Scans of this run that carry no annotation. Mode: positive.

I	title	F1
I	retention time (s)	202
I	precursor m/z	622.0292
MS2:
129.0534 : 3
165.9502 : 2
171.0018 : 3
196.9692 : 3
204.9704 : 3
205.9574 : 3
212.9143 : 6
227.9249 : 3
227.9657 : 3
227.9836 : 3
244.9255 : 2
245.9378 : 4
246.9144 : 3
247.9358 : 3
252.9264 : 2
254.9213 : 3
267.9391 : 4
269.9381 : 3
295.1454 : 3
310.0484 : 9
329.9547 : 3
331.9555 : 3
333.0946 : 2
393.9763 : 3
411.0630 : 3
426.2456 : 3
444.2506 : 9
445.2534 : 3
455.9882 : 3
457.9718 : 3
477.9815 : 4
538.2875 : 3
540.0037 : 12
558.0247 : 4
620.2790 : 17
622.0283 : 100

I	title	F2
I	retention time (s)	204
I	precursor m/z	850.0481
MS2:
88.0333 : 9
135.0024 : 7
166.9975 : 7
186.0751 : 12
202.8446 : 7
209.9958 : 7
227.9286 : 12
228.9061 : 11
238.1566 : 8
246.9178 : 17
264.1287 : 8
277.1121 : 7
281.0939 : 7
284.0544 : 7
296.7084 : 7
297.9955 : 7
299.9280 : 9
344.0902 : 9
393.2304 : 7
423.0662 : 8
501.0007 : 8
506.8019 : 8
507.1993 : 8
507.8614 : 7
534.2465 : 9
622.1205 : 12
642.0906 : 7
655.9783 : 8
662.5757 : 7
674.5245 : 11
674.8266 : 8
675.9893 : 13
756.5944 : 7
808.0071 : 100
809.0038 : 35
850.0402 : 14

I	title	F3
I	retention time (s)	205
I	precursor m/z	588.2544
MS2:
112.1155 : 7
195.0440 : 5
196.0966 : 8
196.1232 : 6
233.1289 : 8
240.1225 : 6
244.0420 : 7
245.1494 : 15
250.1390 : 9
251.1136 : 8
251.1386 : 27
254.1472 : 5
263.1428 : 30
323.0194 : 5
374.0491 : 6
395.1420 : 6
410.2130 : 18
411.2001 : 8
412.2285 : 61
413.2308 : 17
414.2510 : 9
415.2525 : 6
426.1695 : 7
427.1701 : 6
428.0793 : 6
430.1318 : 5
478.1932 : 7
491.4519 : 8
515.0148 : 6
519.7310 : 5
559.5112 : 7
561.5685 : 5
581.2480 : 5
583.2226 : 8
586.2346 : 7
588.2560 : 100

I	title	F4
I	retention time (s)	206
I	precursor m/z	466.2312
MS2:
86.0995 : 8
89.0220 : 9
110.0821 : 7
195.1357 : 8
216.0251 : 8
223.1533 : 7
227.1741 : 9
233.0461 : 7
241.1302 : 9
261.1416 : 11
272.9682 : 11
279.3169 : 7
281.1274 : 9
288.0365 : 8
290.2178 : 12
301.0013 : 8
301.0487 : 15
302.0260 : 10
317.0096 : 11
332.8171 : 8
347.0112 : 10
347.1966 : 9
351.0573 : 7
353.1837 : 8
354.1488 : 8
372.7923 : 9
375.2348 : 13
378.0625 : 9
379.0688 : 8
406.4940 : 9
432.6810 : 8
445.0662 : 8
446.3239 : 9
446.3665 : 9
464.3407 : 33
466.2281 : 100

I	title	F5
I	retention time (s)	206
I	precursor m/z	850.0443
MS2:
121.0300 : 9
132.1028 : 6
133.0613 : 6
140.0697 : 8
208.9592 : 6
228.9134 : 7
238.9458 : 10
250.9058 : 8
274.1050 : 10
292.0795 : 6
319.9388 : 11
322.7190 : 8
352.9758 : 9
359.9536 : 9
391.9315 : 6
391.9615 : 13
431.9350 : 8
436.5228 : 8
445.0366 : 9
448.0364 : 6
576.7460 : 7
580.6401 : 7
601.0439 : 11
615.1530 : 7
626.3019 : 10
644.2015 : 7
645.0522 : 8
676.9597 : 6
682.9735 : 7
746.4253 : 7
776.1609 : 7
799.1505 : 8
807.9949 : 100
809.0061 : 31
809.9922 : 8
850.0473 : 11

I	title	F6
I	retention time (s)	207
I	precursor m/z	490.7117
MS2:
82.0583 : 2
86.0976 : 4
110.0726 : 15
111.0734 : 4
130.0651 : 10
132.0850 : 2
242.0451 : 4
273.0963 : 4
286.0525 : 3
288.0471 : 2
296.1530 : 2
313.1819 : 3
319.1071 : 5
320.1055 : 2
328.1043 : 2
331.0552 : 2
334.1368 : 3
350.0964 : 2
352.1097 : 3
362.9659 : 3
363.9681 : 2
373.1385 : 5
387.1505 : 2
396.1592 : 2
410.6555 : 4
419.1583 : 5
420.1584 : 3
434.1718 : 11
434.6691 : 7
435.1835 : 2
454.1330 : 3
463.1716 : 2
468.1972 : 3
475.7087 : 3
483.7249 : 2
490.7109 : 100

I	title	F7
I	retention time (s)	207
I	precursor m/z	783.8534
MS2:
120.0819 : 39
129.1008 : 71
136.0825 : 19
170.1003 : 18
180.0732 : 18
213.0857 : 38
216.1013 : 31
244.1270 : 25
290.2080 : 23
300.1683 : 24
306.1237 : 19
310.9631 : 29
338.9962 : 19
344.1288 : 24
347.1111 : 19
395.1623 : 18
426.1796 : 24
429.1083 : 25
474.9496 : 19
494.1010 : 22
505.1867 : 18
506.1741 : 21
510.6896 : 21
529.1596 : 21
535.6317 : 25
546.0942 : 23
588.2159 : 25
589.8742 : 30
592.7237 : 23
605.4587 : 25
680.2917 : 21
703.9193 : 25
717.3329 : 21
717.8273 : 23
771.7904 : 19
783.8503 : 100

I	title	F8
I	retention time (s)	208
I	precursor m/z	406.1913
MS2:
81.0311 : 8
84.0458 : 7
86.0975 : 37
99.0997 : 10
110.0692 : 6
121.0618 : 7
128.1081 : 71
184.0599 : 7
186.9702 : 8
210.1154 : 10
216.0624 : 10
220.0332 : 9
223.0727 : 9
238.1011 : 8
243.1111 : 7
243.1404 : 7
245.1921 : 23
263.0999 : 8
281.1075 : 7
287.1975 : 100
288.1763 : 9
289.2276 : 8
294.1637 : 7
316.0602 : 9
323.1978 : 10
328.1372 : 10
336.1389 : 9
340.1255 : 15
340.9672 : 9
351.2141 : 7
365.1229 : 7
371.2171 : 16
372.2060 : 7
383.1212 : 7
388.1770 : 7
404.1999 : 8

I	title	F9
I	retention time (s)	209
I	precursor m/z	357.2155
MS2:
81.0717 : 12
102.0927 : 5
110.0736 : 12
111.0734 : 6
115.0399 : 7
123.1158 : 12
133.0530 : 5
143.0941 : 24
144.0716 : 6
146.0569 : 4
149.1328 : 5
156.0997 : 6
159.0669 : 17
176.0912 : 13
184.0700 : 6
184.1046 : 5
191.0297 : 5
196.0348 : 5
202.1084 : 44
216.1261 : 55
217.0497 : 4
217.1209 : 5
230.1392 : 6
242.1380 : 7
250.1561 : 100
251.1598 : 5
263.1687 : 12
269.0680 : 5
280.2422 : 5
291.6885 : 5
293.0771 : 5
324.2241 : 5
332.8361 : 5
340.4122 : 9
342.2401 : 6
357.2146 : 60

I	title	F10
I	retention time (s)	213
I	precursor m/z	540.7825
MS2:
112.0359 : 21
132.0792 : 23
132.1031 : 17
147.0105 : 18
154.0984 : 25
165.0631 : 21
182.9697 : 22
191.0103 : 21
216.1000 : 18
229.9188 : 19
238.9599 : 19
240.1667 : 20
242.1248 : 19
249.1003 : 18
254.1636 : 20
271.0233 : 19
272.1625 : 20
297.0537 : 17
306.6852 : 20
317.1044 : 23
362.0673 : 19
387.1682 : 19
391.9455 : 21
396.8699 : 18
435.8488 : 20
444.2507 : 24
455.0193 : 19
480.4939 : 33
484.2308 : 47
484.7451 : 20
491.7046 : 19
498.4910 : 49
499.0384 : 18
499.7784 : 26
507.4998 : 100
527.3163 : 23

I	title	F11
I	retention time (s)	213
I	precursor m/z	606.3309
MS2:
86.0960 : 23
130.0634 : 19
132.0866 : 6
157.1064 : 16
159.0924 : 44
195.0902 : 6
225.1712 : 22
242.1974 : 13
245.1852 : 7
269.2072 : 8
296.1475 : 8
344.1917 : 6
361.6944 : 14
372.2154 : 8
379.2597 : 11
390.2294 : 11
396.1979 : 10
407.2556 : 33
408.2548 : 10
427.2426 : 18
440.7195 : 8
466.2406 : 7
475.2282 : 16
475.7348 : 7
484.2386 : 19
484.7453 : 18
526.7911 : 12
531.7737 : 10
532.2761 : 11
540.7899 : 12
541.7880 : 12
576.0973 : 8
593.3396 : 10
597.8251 : 11
603.2725 : 28
606.3329 : 100

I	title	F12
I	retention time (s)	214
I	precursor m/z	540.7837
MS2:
86.0972 : 49
132.1004 : 50
167.9425 : 15
174.0180 : 19
183.0764 : 18
186.9906 : 16
206.8079 : 29
213.0880 : 25
225.1682 : 20
238.1366 : 21
242.1318 : 15
263.0844 : 24
276.9723 : 16
284.1726 : 17
292.9519 : 22
307.0511 : 15
323.2364 : 20
331.0137 : 15
361.1845 : 21
370.1122 : 16
395.4824 : 17
426.2132 : 18
430.4983 : 23
446.5272 : 24
463.5056 : 18
476.7709 : 15
481.1597 : 18
490.7087 : 25
498.4973 : 71
498.9945 : 51
500.4817 : 17
503.9085 : 21
506.0485 : 16
507.5054 : 100
510.4949 : 19
521.4912 : 17

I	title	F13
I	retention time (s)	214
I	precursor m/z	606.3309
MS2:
130.0684 : 16
173.1278 : 14
202.1455 : 13
235.0228 : 15
243.1309 : 13
277.1551 : 16
361.6936 : 15
362.1981 : 13
365.9365 : 17
396.2145 : 16
397.2018 : 20
403.0920 : 15
405.2109 : 35
407.2518 : 19
411.2175 : 15
425.2376 : 14
426.2406 : 17
427.2509 : 23
484.7448 : 17
499.4670 : 13
526.2077 : 13
527.2969 : 15
530.3134 : 13
531.7748 : 19
532.2770 : 20
541.2785 : 20
546.1102 : 13
547.9200 : 16
572.0664 : 14
573.3733 : 15
584.3777 : 14
586.2468 : 15
603.2726 : 30
603.9180 : 13
604.2786 : 33
606.3298 : 100

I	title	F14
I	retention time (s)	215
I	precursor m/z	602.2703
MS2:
159.0974 : 12
165.0866 : 11
182.0764 : 12
184.0710 : 10
187.1189 : 11
201.1026 : 12
209.0481 : 12
225.1008 : 10
227.9970 : 12
244.1399 : 11
245.1799 : 15
258.1564 : 13
264.1458 : 24
277.1513 : 26
285.1306 : 10
288.0754 : 15
297.1719 : 10
307.1265 : 12
356.0687 : 13
386.0705 : 11
389.9735 : 13
391.1149 : 12
403.4293 : 12
411.6978 : 11
425.2251 : 11
426.2096 : 17
426.2439 : 48
427.2034 : 12
429.1707 : 15
498.2228 : 11
531.7807 : 26
546.0467 : 10
565.2991 : 11
586.2526 : 11
594.3325 : 11
602.2731 : 100

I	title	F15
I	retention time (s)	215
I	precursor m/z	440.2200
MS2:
84.0818 : 6
98.0838 : 3
109.0674 : 3
132.0768 : 6
146.0986 : 4
155.1188 : 10
184.0732 : 8
200.1262 : 3
242.1276 : 22
243.1413 : 11
244.1420 : 7
245.0678 : 3
256.1455 : 26
257.1468 : 9
258.1429 : 3
263.1416 : 7
277.1674 : 5
279.1298 : 5
279.1703 : 12
281.1481 : 4
284.1717 : 6
285.1677 : 4
290.9874 : 3
295.1678 : 15
301.1764 : 8
334.9468 : 4
367.8038 : 4
368.9196 : 3
396.1761 : 3
418.2055 : 4
423.1282 : 3
424.0152 : 3
437.6854 : 3
438.2029 : 4
438.6645 : 4
440.2188 : 100

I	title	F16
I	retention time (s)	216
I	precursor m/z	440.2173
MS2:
88.0386 : 5
104.1106 : 4
105.0747 : 4
110.0702 : 6
116.0401 : 7
123.1137 : 6
155.1117 : 8
158.0954 : 6
164.0461 : 5
175.1147 : 5
187.1253 : 9
188.0717 : 4
194.0746 : 5
200.0929 : 4
205.9269 : 5
212.9674 : 5
235.1195 : 4
242.1309 : 13
243.1423 : 13
244.1408 : 8
246.1709 : 4
251.1363 : 5
256.1004 : 5
256.1452 : 43
257.1502 : 17
263.1396 : 12
279.1845 : 5
281.0533 : 4
286.1908 : 4
295.1688 : 7
321.1392 : 6
333.1580 : 5
346.8992 : 6
362.1005 : 4
382.2162 : 10
440.2185 : 100

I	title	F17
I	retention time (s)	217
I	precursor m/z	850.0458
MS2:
198.1393 : 6
218.0686 : 6
234.9615 : 6
248.9131 : 11
261.0628 : 6
304.0011 : 8
313.9846 : 6
328.9508 : 8
339.9386 : 10
354.9650 : 8
356.8345 : 7
363.0795 : 7
366.1701 : 7
381.0948 : 9
414.2386 : 10
436.2194 : 8
441.0576 : 7
452.1675 : 6
514.5378 : 9
553.8618 : 6
564.0069 : 7
570.0114 : 8
583.9797 : 7
615.9852 : 6
641.4460 : 8
642.0628 : 8
666.4226 : 7
675.9880 : 25
679.4128 : 8
680.5280 : 8
699.1033 : 8
729.0828 : 6
768.0860 : 7
808.0024 : 100
809.0156 : 23
810.0345 : 6

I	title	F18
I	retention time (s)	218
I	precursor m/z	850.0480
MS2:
102.0567 : 5
129.1016 : 6
149.9480 : 7
176.9762 : 5
190.9568 : 5
205.0759 : 6
216.9511 : 5
227.9294 : 5
236.9553 : 9
249.9000 : 8
258.9633 : 6
286.1087 : 7
300.9279 : 5
319.9319 : 5
323.1822 : 6
326.1520 : 5
347.9768 : 5
354.8268 : 6
359.1206 : 5
401.0817 : 6
424.2038 : 10
434.1494 : 6
492.2855 : 8
537.6934 : 6
563.9664 : 10
582.6947 : 6
633.6191 : 7
647.9924 : 5
663.0458 : 6
675.9854 : 26
712.3349 : 6
756.9954 : 5
800.1599 : 6
808.0015 : 100
808.9833 : 9
810.0221 : 10

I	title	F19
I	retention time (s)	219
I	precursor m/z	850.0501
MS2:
116.0299 : 5
126.0480 : 7
149.0736 : 5
169.0262 : 5
204.0895 : 6
216.9569 : 6
222.9139 : 6
230.9230 : 5
235.9822 : 6
236.9591 : 5
246.9224 : 11
247.9390 : 5
258.9238 : 5
265.1676 : 7
268.0012 : 9
268.8428 : 6
280.9273 : 6
317.9486 : 8
360.1497 : 5
425.9363 : 7
461.1234 : 8
464.2068 : 5
523.5457 : 6
573.0042 : 6
578.5539 : 6
583.9531 : 5
640.0186 : 6
650.3250 : 6
655.9782 : 8
675.9911 : 6
688.5737 : 7
742.4495 : 6
808.0021 : 100
808.0696 : 12
809.0054 : 21
850.0430 : 14

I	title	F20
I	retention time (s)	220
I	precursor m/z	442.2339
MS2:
97.0754 : 2
120.0836 : 2
121.0647 : 2
132.0816 : 3
134.0948 : 4
144.0819 : 5
153.0542 : 2
160.0951 : 3
173.1089 : 2
182.0585 : 3
187.0328 : 2
226.1162 : 2
242.1306 : 3
243.1374 : 4
256.1455 : 2
257.1476 : 3
261.1452 : 2
263.1377 : 13
264.1458 : 8
265.1519 : 2
272.1388 : 2
277.1562 : 11
295.1687 : 2
301.0293 : 2
318.1792 : 3
341.2344 : 1
342.1536 : 2
391.1425 : 1
422.8173 : 2
424.2293 : 9
425.2293 : 2
426.1692 : 2
428.1810 : 2
439.0388 : 1
440.2165 : 22
442.2361 : 100

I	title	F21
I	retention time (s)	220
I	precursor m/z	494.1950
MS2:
265.1556 : 18
414.2402 : 100
415.2447 : 25
416.2468 : 5

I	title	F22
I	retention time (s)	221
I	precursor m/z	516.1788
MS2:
129.1012 : 9
242.1129 : 4
300.1012 : 4
308.1142 : 4
327.1195 : 5
334.0998 : 5
342.9163 : 4
406.0379 : 5
414.2393 : 11
415.2325 : 8
416.2314 : 7
419.0803 : 4
421.8546 : 5
436.2226 : 100
437.1798 : 5
437.2238 : 19
438.2305 : 5
452.1900 : 11
516.1812 : 30

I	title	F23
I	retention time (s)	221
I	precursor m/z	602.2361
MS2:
249.1250 : 11
250.1299 : 8
251.1370 : 8
277.1175 : 6
278.1250 : 5
288.9319 : 4
316.1672 : 6
410.2045 : 4
424.1880 : 5
426.2042 : 100
427.2042 : 22
428.2151 : 10
452.1845 : 5
532.1323 : 4
602.2444 : 8

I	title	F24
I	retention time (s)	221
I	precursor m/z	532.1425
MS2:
127.0466 : 11
136.0366 : 13
157.0273 : 15
174.9998 : 12
203.0887 : 18
242.9072 : 14
250.0130 : 11
261.1812 : 11
265.1555 : 14
285.9815 : 11
288.2122 : 12
291.9572 : 17
295.0798 : 12
305.0073 : 11
313.0403 : 17
320.1065 : 11
328.1347 : 11
330.1379 : 13
331.1604 : 12
336.0682 : 16
346.1443 : 15
382.1287 : 13
397.0219 : 20
429.0870 : 13
452.1842 : 100
453.1857 : 22
456.2268 : 11
462.8856 : 13
466.9630 : 11
469.3264 : 16
471.0509 : 14
475.9968 : 19
482.1597 : 13
488.0950 : 15
507.4898 : 14
524.2485 : 11

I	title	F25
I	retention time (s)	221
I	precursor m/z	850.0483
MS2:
109.1405 : 5
152.0664 : 7
217.0353 : 4
236.9616 : 4
240.9764 : 7
298.9380 : 4
299.0517 : 4
300.9306 : 6
330.0877 : 6
339.9419 : 4
364.1497 : 4
366.0512 : 5
414.2488 : 8
424.4384 : 4
426.8294 : 5
427.0330 : 5
431.9500 : 4
452.1838 : 5
452.9931 : 4
468.1268 : 5
548.0628 : 6
563.5132 : 4
579.0986 : 7
597.9987 : 4
669.1752 : 6
675.9373 : 4
675.9872 : 9
689.5844 : 5
709.1116 : 4
740.8689 : 4
740.9575 : 5
761.5946 : 5
808.0013 : 100
809.0007 : 19
850.0390 : 16

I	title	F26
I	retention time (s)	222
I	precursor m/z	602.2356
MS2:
249.1242 : 20
250.1296 : 6
251.1309 : 6
258.1620 : 7
265.1595 : 4
272.1385 : 8
277.1203 : 7
279.1342 : 5
408.2031 : 6
426.2033 : 100
427.2063 : 25
428.2140 : 7
440.1825 : 6

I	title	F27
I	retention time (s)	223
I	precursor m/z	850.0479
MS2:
142.9360 : 6
175.9896 : 11
224.1331 : 6
226.9114 : 4
238.0069 : 5
245.9317 : 6
248.9147 : 7
265.0376 : 4
265.1564 : 5
299.1098 : 5
299.9228 : 9
319.9359 : 7
336.1217 : 4
380.9626 : 5
458.1977 : 5
469.1428 : 6
472.2047 : 4
541.8738 : 5
563.9584 : 5
584.2810 : 4
585.5781 : 6
599.2056 : 5
605.1324 : 5
630.0026 : 4
675.9821 : 11
711.4602 : 4
720.0893 : 5
733.0237 : 4
749.9202 : 5
773.6120 : 4
787.9948 : 5
799.1288 : 6
807.9984 : 100
809.0086 : 13
810.0328 : 6
850.0422 : 15

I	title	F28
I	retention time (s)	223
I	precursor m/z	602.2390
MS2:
245.1546 : 7
249.1248 : 24
250.1329 : 10
251.1431 : 8
264.1487 : 5
265.1531 : 18
266.1592 : 4
272.1382 : 5
277.1182 : 9
277.1582 : 15
278.1183 : 4
408.2285 : 4
424.2283 : 4
426.2030 : 100
427.2081 : 30
428.2209 : 8
429.2215 : 7

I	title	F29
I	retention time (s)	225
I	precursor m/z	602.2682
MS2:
85.0279 : 4
97.0763 : 3
123.0920 : 4
134.0977 : 4
201.1381 : 4
243.1382 : 6
244.1422 : 4
249.1233 : 15
250.1293 : 4
258.1588 : 12
263.1416 : 9
264.1495 : 12
265.1564 : 20
266.1577 : 7
272.1375 : 4
277.1545 : 13
278.1614 : 4
302.1837 : 4
408.2022 : 5
408.2289 : 7
410.2037 : 4
424.2249 : 6
426.2047 : 82
426.2365 : 53
427.2063 : 22
427.2385 : 16
428.2167 : 13
602.2744 : 100

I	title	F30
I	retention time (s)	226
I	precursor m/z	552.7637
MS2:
81.0462 : 5
86.0973 : 100
115.9584 : 5
132.1031 : 30
140.0664 : 5
152.0852 : 8
156.0779 : 4
165.0785 : 6
170.0596 : 5
173.1275 : 6
187.0844 : 6
210.0917 : 8
221.1169 : 5
236.1036 : 6
245.1874 : 17
315.1123 : 4
332.2177 : 5
338.1645 : 4
347.0539 : 4
348.1413 : 5
359.2054 : 4
418.1960 : 5
421.6696 : 17
422.1682 : 4
430.6713 : 9
470.2082 : 5
478.2100 : 13
478.7102 : 5
481.7205 : 4
493.2537 : 7
495.2041 : 5
496.2204 : 4
507.4976 : 6
508.0037 : 5
529.0017 : 7
550.1655 : 5

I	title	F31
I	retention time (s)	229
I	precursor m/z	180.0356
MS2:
95.0492 : 7
107.0433 : 7
123.0425 : 9
137.0156 : 25
138.0186 : 5
141.9579 : 5
149.0224 : 5
151.0706 : 5
165.0094 : 41
165.1424 : 2
166.0337 : 4
180.0366 : 100

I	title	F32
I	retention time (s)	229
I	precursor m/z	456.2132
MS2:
230.1329 : 4
272.1770 : 89
273.1790 : 17
316.1678 : 6
456.2116 : 100

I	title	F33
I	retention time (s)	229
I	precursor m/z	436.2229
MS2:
124.0366 : 6
130.9294 : 7
149.0485 : 7
182.0564 : 8
193.0551 : 7
195.0263 : 7
196.9431 : 6
203.8606 : 8
205.1315 : 9
230.9757 : 7
240.1307 : 7
247.0976 : 7
255.0663 : 9
268.0656 : 6
275.0587 : 8
280.9827 : 7
297.1664 : 7
301.0771 : 9
307.0998 : 10
312.1545 : 6
314.1426 : 11
327.1596 : 6
331.2197 : 7
335.1216 : 6
349.1173 : 7
357.0707 : 7
360.1687 : 8
362.9797 : 6
388.9703 : 7
393.0461 : 7
414.2067 : 8
415.1917 : 7
417.9706 : 8
434.1295 : 7
434.2111 : 6
436.2234 : 100

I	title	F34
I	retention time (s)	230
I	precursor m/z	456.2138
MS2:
232.1394 : 5
270.1560 : 4
272.1761 : 72
273.1783 : 11
316.1651 : 4
456.2135 : 100

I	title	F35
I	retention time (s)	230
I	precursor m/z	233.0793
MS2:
84.9610 : 12
86.0617 : 9
97.0667 : 8
99.0696 : 6
116.0793 : 4
129.0543 : 6
145.9631 : 6
147.0067 : 4
155.1121 : 6
168.1460 : 5
169.1182 : 3
169.1576 : 4
171.0305 : 5
175.0915 : 5
175.1160 : 8
185.9621 : 4
186.1906 : 5
207.9768 : 6
211.0303 : 4
212.9526 : 5
213.9239 : 4
215.1329 : 4
217.1081 : 4
229.2442 : 4
233.0787 : 100

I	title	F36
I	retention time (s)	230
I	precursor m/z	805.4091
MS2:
130.0666 : 17
131.0818 : 6
132.0800 : 8
132.0993 : 7
159.0940 : 67
160.0878 : 8
170.0599 : 36
173.1258 : 12
181.0598 : 10
183.0905 : 6
216.1033 : 31
217.0965 : 8
228.0962 : 14
229.0969 : 6
243.1122 : 8
245.1916 : 13
246.1057 : 11
288.1223 : 7
299.0964 : 8
314.1212 : 13
316.1271 : 13
332.2232 : 7
339.1333 : 7
341.1850 : 10
356.1968 : 6
369.1989 : 6
385.1504 : 7
404.1718 : 9
466.2051 : 6
642.2266 : 7
656.3196 : 8
657.3072 : 9
674.3245 : 7
675.3185 : 12
716.1870 : 6
805.4107 : 100

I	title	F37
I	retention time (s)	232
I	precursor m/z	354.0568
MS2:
84.0804 : 6
86.0957 : 7
100.0858 : 5
109.0105 : 7
113.0153 : 5
137.0064 : 69
141.0107 : 13
154.0326 : 18
163.0864 : 4
169.0053 : 34
169.0311 : 57
169.1035 : 4
171.0040 : 6
178.8930 : 5
200.0303 : 5
205.0468 : 5
206.0767 : 5
227.1175 : 5
233.0642 : 5
247.0876 : 11
254.9640 : 5
263.0831 : 11
264.0877 : 4
271.0116 : 5
276.0263 : 26
278.0569 : 5
279.1115 : 32
280.1211 : 12
281.1107 : 6
282.1261 : 5
307.1169 : 7
308.0532 : 11
310.0445 : 4
320.1441 : 9
352.1664 : 100
354.0572 : 76

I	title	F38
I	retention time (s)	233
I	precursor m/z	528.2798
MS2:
86.0972 : 100
87.0993 : 12
110.0742 : 6
129.0634 : 5
132.1024 : 76
133.1064 : 8
144.0762 : 5
149.0172 : 4
159.0959 : 5
166.0614 : 9
171.1290 : 5
173.1294 : 7
178.1351 : 7
216.1011 : 6
234.1239 : 15
235.1331 : 5
245.1894 : 18
247.0959 : 6
251.1521 : 16
252.1548 : 13
265.1639 : 4
270.1588 : 4
275.2237 : 4
278.1863 : 4
296.1567 : 4
324.1485 : 5
397.6881 : 7
406.1911 : 12
406.6972 : 7
437.2325 : 9
448.7340 : 5
453.7347 : 15
454.2307 : 5
462.7256 : 6
479.3410 : 4
519.2768 : 5

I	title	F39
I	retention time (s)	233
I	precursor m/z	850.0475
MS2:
155.1056 : 6
170.0607 : 7
173.9744 : 5
204.0760 : 8
221.9577 : 6
238.9599 : 7
243.9449 : 10
244.9336 : 7
245.9324 : 9
256.9582 : 6
266.1209 : 6
299.9268 : 14
301.1464 : 5
304.9329 : 6
314.1219 : 13
332.1308 : 9
354.1091 : 7
359.0224 : 8
371.0161 : 6
383.4366 : 5
412.2485 : 6
436.2169 : 7
497.1816 : 6
527.2960 : 7
544.9334 : 6
568.0826 : 6
585.1032 : 6
644.9822 : 6
664.1756 : 6
675.9863 : 7
749.8000 : 5
761.2260 : 6
807.9993 : 100
809.0051 : 25
837.6791 : 7
850.0421 : 20

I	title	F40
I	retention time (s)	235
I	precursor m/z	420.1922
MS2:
111.0785 : 5
135.1155 : 9
139.0778 : 6
145.0872 : 4
146.1084 : 6
167.0005 : 5
169.0850 : 5
186.0166 : 4
200.1044 : 6
207.0763 : 4
210.0973 : 4
210.9563 : 4
211.0875 : 4
217.9974 : 4
220.0995 : 4
228.0895 : 4
235.0639 : 4
237.1161 : 8
239.0988 : 5
240.0448 : 4
240.1129 : 7
242.0970 : 5
253.1237 : 28
254.1250 : 6
257.0844 : 4
271.1350 : 5
280.0443 : 4
280.1456 : 4
296.1432 : 10
300.9642 : 4
309.0324 : 4
331.2297 : 6
342.2176 : 4
344.1672 : 4
361.0855 : 4
420.1920 : 100

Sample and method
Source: Homo sapiens
Instrument: maXis 4G
Preparation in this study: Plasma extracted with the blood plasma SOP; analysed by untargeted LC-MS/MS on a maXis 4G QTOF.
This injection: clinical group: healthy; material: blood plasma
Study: Nobel twin study blood plasma
Keywords: blood, serum, twins, NAFLD, Cirrhosis
